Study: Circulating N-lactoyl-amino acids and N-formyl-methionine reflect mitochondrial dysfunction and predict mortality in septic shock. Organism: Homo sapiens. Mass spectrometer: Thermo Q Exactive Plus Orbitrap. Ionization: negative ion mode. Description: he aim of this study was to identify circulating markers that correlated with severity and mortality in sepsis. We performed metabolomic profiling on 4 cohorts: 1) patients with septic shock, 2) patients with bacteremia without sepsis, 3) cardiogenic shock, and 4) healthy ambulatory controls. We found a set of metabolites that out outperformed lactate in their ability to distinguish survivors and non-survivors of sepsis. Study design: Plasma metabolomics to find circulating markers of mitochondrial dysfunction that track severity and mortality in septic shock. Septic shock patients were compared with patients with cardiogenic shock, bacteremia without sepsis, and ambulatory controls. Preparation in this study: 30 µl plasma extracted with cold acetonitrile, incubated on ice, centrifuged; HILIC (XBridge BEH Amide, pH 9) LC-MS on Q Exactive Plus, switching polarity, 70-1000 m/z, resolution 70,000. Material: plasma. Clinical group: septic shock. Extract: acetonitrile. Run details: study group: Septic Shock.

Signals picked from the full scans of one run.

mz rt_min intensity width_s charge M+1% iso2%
236.971 2.61 7.4e4 9 - - -
210.023 2.61 7.0e4 9 - - -
297.171 2.61 6.9e4 37 - - -
429.213 2.61 6.5e4 21 - - -
138.056 2.61 6.5e4 9 - - -
180.067 2.61 6.4e4 14 - - -
200.986 2.61 6.4e4 20 - - -
145.062 2.61 6.2e4 12 - - -
127.999 2.61 6.1e4 11 - - -
153.092 2.61 5.3e4 10 - - -
189.077 2.61 5.1e4 10 - - -
529.252 2.63 9.1e5 11 1 31 -
149.028 2.63 7.7e5 11 - - -
128.035 2.63 3.7e5 21 - - -
187.061 2.63 3.5e5 16 - - -
162.023 2.63 3.5e5 13 - - -
577.277 2.63 3.1e5 11 1 30 -
180.034 2.63 2.7e5 12 - - -
112.004 2.63 2.3e5 11 - - -
189.113 2.63 2.2e5 11 - - -
216.034 2.63 2.1e5 15 - - -
161.056 2.63 2.1e5 14 - - -
171.066 2.63 2.0e5 16 - - -
277.002 2.63 2.0e5 13 - - -
219.124 2.63 1.9e5 16 - - -
323.019 2.63 1.8e5 17 - - -
267.091 2.63 1.6e5 12 - - -
173.082 2.63 1.6e5 14 - - -
270.045 2.63 1.5e5 12 - - -
216.124 2.63 1.5e5 12 - - -
117.929 2.63 1.4e5 14 - - -
267.075 2.63 1.3e5 11 - - -
116.063 2.63 1.3e5 12 - - -
195.030 2.63 1.2e5 14 - - -
193.062 2.63 1.1e5 7 - - -
169.087 2.63 1.0e5 21 - - -
161.987 2.63 1.0e5 20 - - -
685.342 2.63 1.0e5 15 - - -
229.072 2.63 9.8e4 16 - - -
203.997 2.63 9.3e4 13 - - -
281.070 2.63 9.1e4 13 - - -
246.091 2.63 8.9e4 10 - - -
125.061 2.63 7.1e4 14 - - -
195.115 2.63 7.0e4 11 - - -
373.151 2.63 6.9e4 11 - - -
315.146 2.63 6.8e4 15 - - -
211.048 2.63 6.3e4 16 - - -
173.046 2.65 4.9e5 17 - - -
155.035 2.65 1.8e5 18 - - -
92.023 2.65 1.7e5 22 - - -
198.065 2.65 1.0e5 10 - - -
261.088 2.65 7.9e4 11 - - -
179.035 2.65 7.4e4 16 - - -
491.194 2.65 6.7e4 9 - - -
155.108 2.65 6.1e4 21 - - -
215.056 2.65 5.7e4 7 - - -
194.058 2.65 4.9e4 11 - - -
137.036 2.67 7.8e5 11 - - -
250.109 2.67 2.4e5 12 - - -
131.035 2.67 1.9e5 37 - - -
213.017 2.67 1.9e5 15 - - -
94.030 2.67 7.1e4 19 - - -
215.015 2.67 6.9e4 7 - - -
116.035 2.67 6.1e4 17 - - -
164.002 2.67 6.1e4 7 - - -
210.044 2.69 7.0e5 13 - - -
367.153 2.69 4.4e5 23 1 19 34
222.041 2.69 4.4e5 15 1 13 -
122.061 2.69 3.2e5 12 - - -
96.970 2.69 1.5e5 12 - - -
541.252 2.69 1.2e5 13 - - -
440.146 2.69 1.0e5 9 - - -
118.041 2.69 1.0e5 47 - - -
86.970 2.69 9.1e4 12 - - -
218.989 2.69 6.1e4 18 - - -
265.057 2.69 4.6e4 12 - - -
601.335 2.71 1.2e5 17 - - -
441.175 2.71 1.1e5 18 - - -
431.102 2.71 8.2e4 29 - - -
165.078 2.71 7.7e4 12 - - -
407.145 2.71 6.7e4 10 - - -
355.091 2.71 6.3e4 18 - - -
197.032 2.71 5.7e4 12 - - -
98.967 2.71 5.4e4 6 - - -
230.023 2.71 5.2e4 10 - - -
548.212 2.71 4.3e4 9 - - -
227.087 2.73 1.4e5 17 - - -
258.044 2.73 1.1e5 9 - - -
216.028 2.73 9.8e4 15 - - -
203.027 2.73 8.7e4 17 - - -
389.135 2.73 6.6e4 17 - - -
382.112 2.73 6.4e4 7 - - -
430.137 2.73 5.3e4 16 - - -
197.007 2.75 4.5e5 18 - - -
126.031 2.75 3.6e5 28 - - -
125.025 2.75 2.2e5 24 - - -
86.982 2.75 1.9e5 18 - - -
493.229 2.75 1.8e5 10 - - -
126.067 2.75 1.6e5 12 - - -
589.262 2.75 1.0e5 11 1 37 -
304.044 2.75 9.1e4 17 - - -
117.060 2.75 9.0e4 21 - - -
260.064 2.75 7.6e4 12 - - -
111.009 2.75 6.8e4 45 - - -
125.036 2.75 6.6e4 13 - - -
197.022 2.78 5.6e5 11 - - -
200.017 2.78 3.9e5 17 - - -
516.220 2.78 3.6e5 16 1 28 -
234.081 2.78 2.4e5 29 - - -
293.055 2.78 2.4e5 11 - - -
199.019 2.78 1.8e5 11 - - -
205.035 2.78 1.4e5 11 - - -
204.051 2.78 1.3e5 16 - - -
356.099 2.78 1.1e5 10 - - -
363.076 2.78 9.1e4 12 - - -
117.051 2.78 9.0e4 11 - - -
89.991 2.78 8.4e4 23 - - -
295.052 2.78 5.5e4 9 - - -
303.052 2.78 4.5e4 11 - - -
161.046 2.80 9.3e5 32 1 6 -
394.172 2.80 5.4e5 18 1 15 -
110.036 2.80 5.4e5 24 - - -
169.012 2.80 2.6e5 26 - - -
369.080 2.80 1.3e5 22 - - -
210.089 2.80 1.2e5 10 - - -
145.025 2.80 1.1e5 24 - - -
346.089 2.80 9.6e4 7 - - -
153.042 2.80 8.8e4 15 - - -
224.041 2.80 7.9e4 6 - - -
207.051 2.80 6.8e4 10 - - -
212.981 2.80 6.6e4 13 - - -
320.074 2.80 6.4e4 7 - - -
213.150 2.80 5.4e4 9 - - -
416.154 2.80 5.0e4 13 - - -
454.195 2.80 5.0e4 10 - - -
143.108 2.82 6.4e5 23 1 10 -
165.092 2.82 2.5e5 26 1 11 -
249.062 2.82 2.2e5 12 - - -
257.078 2.82 2.1e5 12 - - -
252.072 2.82 1.0e5 10 - - -
117.059 2.82 8.1e4 19 - - -
196.047 2.84 3.1e5 12 - - -
340.104 2.84 2.2e5 7 - - -
520.219 2.84 1.2e5 11 1 43 -
230.078 2.84 6.9e4 30 - - -
281.124 2.84 5.7e4 9 - - -
332.147 2.84 5.3e4 21 - - -
119.068 2.84 5.3e4 12 - - -
442.122 2.84 4.9e4 7 - - -
239.105 2.84 4.4e4 10 - - -
381.156 2.86 2.9e5 42 - - -
87.036 2.86 1.9e5 11 - - -
172.022 2.86 1.4e5 21 - - -
295.808 2.86 1.2e5 149 - - -
528.231 2.86 1.2e5 13 - - -
163.061 2.86 9.9e4 10 - - -
117.098 2.86 7.4e4 12 - - -
436.136 2.86 6.1e4 6 - - -
251.077 2.86 5.6e4 7 - - -
247.032 2.86 5.3e4 21 - - -
510.234 2.88 3.4e5 11 1 27 -
178.043 2.88 3.2e5 7 - - -
178.129 2.88 1.7e5 6 - - -
159.078 2.88 1.1e5 11 - - -
532.217 2.88 1.1e5 11 - - -
155.046 2.88 6.5e4 7 - - -
106.041 2.88 6.0e4 30 - - -
375.106 2.88 5.5e4 9 - - -
239.080 2.88 5.0e4 20 - - -
178.037 2.88 4.8e4 12 - - -
284.268 2.88 4.7e4 30 - - -
357.110 2.90 2.6e5 17 1 20 -
288.049 2.90 2.4e5 13 - - -
177.972 2.90 2.1e5 16 - - -
86.982 2.90 1.8e5 9 - - -
363.095 2.90 1.2e5 20 - - -
108.046 2.90 1.2e5 35 - - -
291.059 2.90 1.1e5 12 - - -
301.043 2.90 5.4e4 18 - - -
243.077 2.90 4.7e4 22 - - -
182.046 2.92 4.4e5 31 1 9 -
379.091 2.92 2.0e5 18 - - -
177.974 2.92 1.8e5 9 - - -
178.132 2.92 1.5e5 5 - - -
424.152 2.92 1.2e5 11 - - -
229.002 2.92 8.9e4 23 - - -
446.134 2.92 5.4e4 9 - - -
816.576 2.92 4.8e4 17 - - -
217.089 2.92 4.6e4 7 - - -
242.985 2.92 4.5e4 6 - - -
178.043 2.94 3.0e5 18 - - -
373.104 2.94 1.2e5 18 - - -
395.086 2.94 5.9e4 17 - - -
267.109 2.96 7.2e4 11 - - -
71.050 2.96 6.4e4 28 - - -
102.038 2.96 6.2e4 34 - - -
613.273 2.96 5.5e4 9 - - -
151.061 2.98 5.3e5 10 - - -
300.040 2.98 3.5e5 41 - - -
127.001 2.98 1.3e5 33 - - -
